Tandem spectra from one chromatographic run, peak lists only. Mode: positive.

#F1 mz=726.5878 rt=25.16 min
86.0421 69
94.9901 48
146.9351 64
184.0690 209
262.2870 564
264.2490 85
503.5050 48
542.4600 153
543.5280 999
546.5220 48
546.9740 44
585.5650 97
667.5460 663

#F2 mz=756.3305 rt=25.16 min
184.1160 999
185.0120 201
186.0330 142
314.3701 192
571.6380 82

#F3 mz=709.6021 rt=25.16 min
86.0850 57
184.0500 999
185.0930 597
186.0251 798
187.1561 202
262.2460 129
263.2190 60

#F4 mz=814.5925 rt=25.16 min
86.0510 107
146.9700 71
183.9810 999
185.0170 103
610.5220 51
632.5040 318
756.6190 281

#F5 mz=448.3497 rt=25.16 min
57.0630 195
72.9410 201
73.9480 131
85.0931 281
86.0930 105
91.0791 213
95.0931 122
99.0421 187
132.9461 149
149.0980 999
149.9890 173
151.0560 126
167.0831 264
167.8970 93
171.0441 101
181.1151 120
198.9660 221
284.7640 96
328.1151 130
344.1140 134
347.9810 96
358.9801 137
359.9430 215
360.8740 187
362.0380 543
413.3160 105
430.3600 224
431.9991 145

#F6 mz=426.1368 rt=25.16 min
56.9210 180
58.0350 58
66.9631 574
67.9371 159
71.0360 95
82.9060 55
85.0600 497
86.0270 123
87.0811 52
95.0331 213
96.0260 55
98.9970 95
100.1000 55
101.0401 281
111.0280 67
113.0630 351
114.0581 296
123.0711 135
130.9621 147
171.0911 65
177.1821 63
228.9541 999
271.0431 699
273.2201 62
289.1450 55
349.1130 168
355.7850 588
383.9290 102

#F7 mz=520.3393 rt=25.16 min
104.0981 357
105.1350 72
183.9361 999
185.0620 190
264.1960 73
265.2751 121
298.9680 54
465.4110 170
503.2810 100

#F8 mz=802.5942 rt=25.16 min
86.0710 70
184.1440 999
185.0760 104
550.2321 46
606.4471 60
620.5861 195
662.4540 111

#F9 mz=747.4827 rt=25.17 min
184.1891 128
287.2630 999

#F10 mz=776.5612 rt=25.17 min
86.1101 219
87.0521 53
146.9220 703
147.9530 59
184.0490 432
185.0441 74
207.9160 105
570.5961 86
571.6000 135
572.5571 493
592.5460 139
593.5690 272
594.6030 999
717.4990 92
718.6170 569

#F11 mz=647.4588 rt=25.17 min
184.0631 129
479.3200 49
535.3521 999
536.0930 66
591.5110 574

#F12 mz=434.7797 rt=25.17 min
81.0340 48
98.9790 999
101.9990 119
123.1650 145
184.0310 142
201.9630 321
210.8530 239
211.2291 42
212.7681 137
234.2141 65
243.1790 48
284.7340 89
323.2540 83
323.7330 42
334.6940 226
335.0760 46

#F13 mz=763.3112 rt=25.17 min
184.0701 200
286.2751 265
287.2440 999
288.2380 970
624.5330 82
748.3550 492

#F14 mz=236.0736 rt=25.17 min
55.8951 113
56.9621 384
57.9291 159
59.0650 54
77.0700 182
95.0680 549
101.0230 41
102.1160 98
104.0650 74
105.0341 111
133.0690 58
135.0710 57
140.9991 596
179.1251 86
180.1020 337
218.0081 46
219.0220 999

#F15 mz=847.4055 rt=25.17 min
86.0321 214
102.1060 390
162.9600 58
184.0961 999
184.9980 80
224.9500 52
570.6560 44
664.5070 359
666.4960 43
788.3951 187

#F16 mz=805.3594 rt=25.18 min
71.0291 173
81.0841 221
83.0830 169
85.0680 223
86.0831 166
95.0581 364
109.1051 241
111.1320 116
123.0750 181
125.0021 49
137.1030 94
146.8660 161
151.1120 46
184.0540 439
185.0930 56
249.2840 52
266.2040 135
267.2950 314
284.2641 97
286.2831 285
315.3560 56
328.3051 749
522.0500 464
600.6120 110
621.5390 155
622.5521 999
746.5010 500
788.3491 701

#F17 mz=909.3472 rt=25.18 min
104.0371 670
135.1250 118
169.1820 241
184.1530 456
185.0941 102
213.9830 198
225.0381 220
227.9940 191
239.0670 104
283.0381 999
283.9130 144
285.7290 98
289.9300 178
308.0620 586
308.8720 218
323.8150 126
326.3920 105
347.7500 116
356.0510 194
359.9820 194
361.1380 99
431.1720 224
623.4030 116
639.3490 96
649.6230 100
726.8000 201
768.3450 310
769.7441 133

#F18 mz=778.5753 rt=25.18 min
86.0850 206
142.0850 44
146.9590 363
148.0180 49
149.0460 92
184.1200 999
208.0720 57
571.6880 97
572.7070 44
573.6030 179
593.5520 138
594.5341 198
595.5660 540
637.5670 40
718.4711 112
719.6221 313

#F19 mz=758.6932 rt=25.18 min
126.1620 94
183.9830 999
478.3831 40
496.4100 85
575.5510 41

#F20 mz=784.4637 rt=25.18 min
88.1160 110
184.1061 645
184.8130 999

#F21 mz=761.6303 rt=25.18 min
86.1190 69
184.0910 999
185.0200 400
186.0251 291

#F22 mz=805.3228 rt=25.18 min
86.0300 135
146.9361 217
184.0480 308
314.3401 187
441.0200 52
599.5701 98
621.5120 999
745.5261 286

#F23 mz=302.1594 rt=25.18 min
54.9250 63
81.0670 45
99.0100 999
102.0780 108
123.1420 80
141.1111 97
202.0290 42
213.1270 153

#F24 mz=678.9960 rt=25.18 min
184.1490 190
358.7900 309
385.8451 106
386.9530 222
400.6591 166
401.6730 242
402.0270 94
417.3220 113
426.2560 85
427.9581 361
428.6800 905
429.0540 297
439.9890 122
444.0751 182
444.8811 107
453.3200 110
470.4420 203
470.9781 999
485.8990 292
511.3600 195
512.9611 507
527.9240 525
528.4091 145
528.8121 107
554.8550 519
555.1931 484
586.8101 115
618.6210 71

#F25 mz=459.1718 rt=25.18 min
72.9580 69
91.0371 96
109.1390 99
111.1411 59
118.9440 117
148.8920 361
150.0480 147
158.9770 895
167.0250 272
167.8920 234
221.0571 138
222.1910 190
225.0181 347
225.9360 232
226.2801 126
226.9390 72
228.0300 71
238.9320 126
239.3010 126
240.0600 238
246.1631 104
296.0280 75
298.7060 66
299.1310 328
300.0211 484
370.1900 105
382.2200 88
383.3581 999

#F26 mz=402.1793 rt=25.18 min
72.9660 182
91.0680 137
99.1010 437
100.0111 112
101.1310 104
149.0280 280
149.9841 121
151.0470 239
166.9811 196
169.0180 161
202.1581 94
221.1210 270
222.1520 264
223.0940 628
224.8210 300
225.1291 320
226.0240 510
226.9840 885
229.2531 163
239.0780 604
241.0390 630
295.1400 123
296.0840 132
297.0941 999
298.9700 258
300.8280 248
301.1340 131
315.0210 208

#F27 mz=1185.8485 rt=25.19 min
184.0470 999
198.8010 129
203.2610 90
220.0471 109
319.9860 215
328.8700 161
363.8920 274
364.7580 140
464.3270 207
464.7590 98
478.4900 448
478.8210 119
482.1100 98
483.8921 155
502.2971 105
511.4970 389
511.9760 112
512.4350 105
526.3930 88
529.3100 201
552.2960 562
571.2281 127
639.9020 162
642.2181 176
851.4420 93
867.5720 89
944.4930 140
990.3950 100

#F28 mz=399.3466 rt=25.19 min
54.9511 617
57.0241 999
58.0081 158
71.0280 844
81.0250 190
83.0800 278
85.0940 371
86.0660 171
95.1210 201
101.0411 426
101.9281 279
111.0570 562
129.0170 635
193.0130 188
199.1601 336
200.0330 320
221.1630 480
239.1930 311
249.0840 419
267.1570 851
277.1070 840
295.2090 338
299.1941 222
300.0170 167
311.3030 225
343.9530 168
357.0360 204
382.4430 251

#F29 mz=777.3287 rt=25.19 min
86.1021 223
87.0911 51
146.9541 697
147.9530 88
184.0500 156
571.4130 75
572.5551 485
592.6190 133
593.5991 309
594.5720 999
717.5610 95
718.2711 59
718.6331 555

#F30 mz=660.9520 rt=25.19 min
144.9810 137
309.2030 153
356.9430 149
382.7701 473
397.8140 289
410.7270 950
424.9191 154
425.4241 177
425.7711 376
452.7961 884
453.2540 174
467.7711 531
481.5350 143
493.0900 302
493.4290 181
494.4450 126
494.8470 809
495.2790 268
509.8270 967
516.2870 131
523.9641 425
536.6331 380
537.0071 798
549.0200 492
549.3840 935
605.4670 612
618.6151 580
619.0090 999

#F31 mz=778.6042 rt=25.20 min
86.0551 312
87.9410 42
142.0551 102
146.8920 602
147.8861 65
148.9951 132
184.0311 874
185.0291 49
572.6100 55
573.6100 335
592.5960 51
593.5081 149
594.3190 65
594.6430 192
595.5760 999
596.2650 42
718.5610 119
719.5850 469

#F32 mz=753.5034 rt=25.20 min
86.9430 999
94.0140 219
95.9200 165
106.1220 52
106.8700 222
120.0180 47
126.0660 126
127.9210 368
182.9840 877
185.8400 110
405.1971 44
452.3300 59
464.3850 391
482.4030 949
511.4510 427
529.4401 145
570.5910 459

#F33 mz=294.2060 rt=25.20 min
56.9990 291
101.0631 105
102.0820 48
122.9711 76
156.9950 172
161.0330 487
164.9980 151
171.0791 97
175.0380 109
203.0800 270
221.0690 999
237.8421 75
252.0990 80

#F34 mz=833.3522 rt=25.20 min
86.0780 120
147.0451 60
184.1470 999
185.0840 121
628.6930 54
650.5200 155

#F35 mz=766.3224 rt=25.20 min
81.1031 54
86.0311 45
91.0171 42
95.0990 71
109.0580 42
184.1310 999
288.2641 85
289.2931 65
339.3560 321
625.5941 782

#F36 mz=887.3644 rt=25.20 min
84.0331 122
86.0450 315
102.0270 268
170.0140 132
183.9260 999
213.2351 151
242.9110 121
280.8800 245
287.1331 262
287.9800 131
341.9890 121
368.2120 135
383.4640 135
444.1041 131
468.8820 230
476.2961 200
502.0490 121
502.6861 120
528.3021 131
529.3911 378
547.9011 193
550.4260 146
551.1180 272
716.3441 490
717.0540 232
725.7460 252
730.6940 154
753.3150 232

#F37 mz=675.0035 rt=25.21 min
184.0751 273
325.3741 69
354.0811 80
354.8611 532
356.1011 90
368.8071 86
375.9260 151
377.1660 134
382.0020 90
382.7560 999
384.1291 186
394.8210 135
397.9831 276
398.7010 194
404.4871 81
424.6790 661
439.7001 356
444.7510 76
467.0420 730
482.0331 272
508.9480 823
523.8240 335
545.8060 69
550.9830 934
551.4180 102
582.9570 95
651.7330 137
666.4730 72

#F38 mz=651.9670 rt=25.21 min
239.0760 113
354.3900 108
384.6520 514
384.9881 389
398.8161 104
399.7550 173
414.4211 87
426.9920 455
441.7220 299
461.2050 100
468.8500 999
469.4910 86
478.4850 201
483.7510 400
484.0750 160
498.2660 120
499.8020 113
510.9490 957
513.4051 129
514.8390 82
525.8751 802
526.2100 205
552.8210 997
553.2350 875
553.7430 114
557.8921 147
584.9930 204
634.7430 83

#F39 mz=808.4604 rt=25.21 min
86.8870 529
104.8510 68
183.9351 999

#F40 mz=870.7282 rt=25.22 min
124.9240 40
184.1461 999
262.0951 62
300.8060 157
301.2160 62
324.3980 47
464.2310 45
482.3150 44
511.2891 40
540.4261 57
613.3470 58
687.3940 49
751.2090 48

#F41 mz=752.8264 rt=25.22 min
87.0600 204
87.9380 171
88.8840 361
98.0590 87
100.0460 152
107.0670 44
128.0990 68
183.1560 290
183.7770 999
464.3770 83
482.3780 174
511.4520 71

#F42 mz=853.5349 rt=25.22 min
84.9860 64
86.0640 303
184.1020 313
242.0010 674
260.0961 147
267.9140 96
282.0290 429
283.9230 69
285.9021 305
286.2080 179
294.9630 61
300.0830 61
306.6660 81
312.0481 70
313.9711 113
405.1630 66
452.4990 72
461.3840 74
464.3750 748
482.1350 522
508.3060 65
511.4401 999
520.2870 96
537.9230 112
538.2991 487
567.1780 84
570.5570 157
570.9171 113

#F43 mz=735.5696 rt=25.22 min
124.9630 51
184.0340 999
185.0380 164
186.0740 260
679.5310 42

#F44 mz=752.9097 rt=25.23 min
183.9570 999

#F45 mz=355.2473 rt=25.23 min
56.9150 109
73.0671 734
91.0731 632
151.0581 54
221.2640 40
249.0840 91
267.1721 88
269.0821 207
284.9830 999

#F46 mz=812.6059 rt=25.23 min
86.1161 62
184.0580 999
185.0540 282
186.0571 112

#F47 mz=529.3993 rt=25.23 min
86.0940 55
104.0950 196
184.0721 999
511.4380 60

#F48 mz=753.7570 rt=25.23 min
99.9810 52
183.9720 999
184.9810 612

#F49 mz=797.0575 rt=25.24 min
70.9380 155
81.0900 121
86.0800 862
104.0920 237
124.9570 265
162.9581 142
183.9670 686
261.9030 101
452.2960 223
464.3931 625
478.3930 736
479.4611 226
483.1410 135
484.3260 505
496.2021 133
497.2081 129
511.5011 999
511.9540 111
512.4510 208
528.2690 839
528.6761 310
529.4000 458
530.1171 246
570.5380 106
571.3591 125
601.4131 106
673.9531 131
768.5020 147

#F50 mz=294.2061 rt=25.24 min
56.9670 52
73.0240 199
91.0470 211
225.1241 999
226.9400 157

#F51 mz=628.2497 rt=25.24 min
66.9580 276
69.0560 251
81.0661 297
92.9800 361
94.9881 390
109.1050 203
119.0981 220
121.0200 269
130.9581 284
133.0560 238
137.0660 272
149.0050 478
166.9811 451
171.0300 256
223.1221 232
223.8581 269
226.9300 299
228.9650 343
240.0331 237
241.1190 470
294.9510 236
299.0660 312
341.3071 999
342.1310 522
355.2130 262
362.7690 204
371.0950 447
511.3800 199

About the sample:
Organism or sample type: Homo sapiens
Instrument: Orbitrap Eclipse
Material: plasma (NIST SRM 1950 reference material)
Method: MS/MS in quadrupole linear ion trap
Title: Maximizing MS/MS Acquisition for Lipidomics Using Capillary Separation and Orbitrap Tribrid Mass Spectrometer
